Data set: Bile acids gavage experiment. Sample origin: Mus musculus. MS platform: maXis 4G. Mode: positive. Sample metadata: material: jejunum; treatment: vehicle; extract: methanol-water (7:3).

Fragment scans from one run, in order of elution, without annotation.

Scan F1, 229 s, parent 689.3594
strong (>30%): 86.098 159.089 171.113 201.122 215.136 229.120 229.152 230.150 239.177 245.092 258.142 262.116 263.134 297.155 315.164 329.181 375.150 400.254 428.248 444.224 614.323
medium (5-30%): 330.184

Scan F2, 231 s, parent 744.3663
strong (>30%): 247.111 402.162 515.245 529.277
medium (5-30%): 187.106 229.153 260.085 260.159 283.175 374.170 459.243 510.296 513.289 530.276 553.297 555.292 557.266 558.272 614.320 628.342 741.399 742.400

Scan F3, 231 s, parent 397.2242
strong (>30%): 120.082 129.102 173.128 226.118 244.128
medium (5-30%): 84.083 86.099 130.104 131.082 159.078 174.130 183.113 201.122 209.092 227.110 245.128 279.169 294.180 304.163 357.214 373.177 391.197

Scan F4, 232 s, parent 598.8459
strong (>30%): 157.133 185.128 242.149 327.237
medium (5-30%): 86.098 243.150 275.172 327.128 328.238 342.127 345.139 355.231 356.236 388.252 421.733 422.235 455.212 568.292 598.847
weak (<5%): 143.119 244.092 440.210

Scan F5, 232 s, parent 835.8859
strong (>30%): 120.082 218.150 332.123 389.210 520.254 521.260 522.181 635.266 722.295 791.408 833.417 835.888
medium (5-30%): 147.114 320.123 332.193 472.253 504.169 522.257 617.252 636.265 723.300 832.431

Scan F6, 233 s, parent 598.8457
strong (>30%): 157.133 185.128 242.149 327.238
medium (5-30%): 86.098 143.117 158.137 243.152 275.171 328.241 342.127 355.233 388.251 421.733 422.238 455.213 568.298 598.848
weak (<5%): 186.131 258.143 356.237 427.217

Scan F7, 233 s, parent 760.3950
strong (>30%): 159.089 245.087 262.119 368.188 386.202 400.218 471.292 499.287 685.371 760.399
medium (5-30%): 173.129 201.120 211.146 229.118 242.147 244.125 269.124 284.137 401.217 403.193 454.264 519.259

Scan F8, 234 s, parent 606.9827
strong (>30%): 244.128
medium (5-30%): 120.080 129.105 136.075 155.080 156.075 159.090 185.164 188.068 201.122 213.158 215.139 217.139 227.175 229.153 245.131 279.131 280.138 490.276 604.351 605.307
weak (<5%): 152.058

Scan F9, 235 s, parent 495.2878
strong (>30%): 86.097 120.081 187.145 201.123 215.134 219.149 229.154 247.145
medium (5-30%): 101.072 121.084 129.105 136.075 156.077 159.090 169.137 173.127 175.119 186.123 187.108 202.127 233.163 243.135

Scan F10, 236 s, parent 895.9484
strong (>30%): 380.143 475.225 493.230 689.358 892.453 893.451 894.441 895.958
medium (5-30%): 223.105 229.156 251.101 381.150 465.237 476.226 494.231 505.244 588.300 606.292 632.328 650.346 690.360 802.434

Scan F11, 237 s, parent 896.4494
strong (>30%): 380.141 475.225 493.228 689.357 893.451 894.464 896.446
medium (5-30%): 132.104 175.119 200.141 223.110 229.153 251.098 381.147 465.232 477.228 494.228 505.245 588.309 605.265 649.837 892.453

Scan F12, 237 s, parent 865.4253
strong (>30%): 300.154 334.139 385.246 413.236 528.268 562.251 633.285 675.331 746.377 747.370 865.429
medium (5-30%): 201.121 263.102 301.160 344.137 405.174 447.221 457.224 491.213 529.259 563.259 634.291
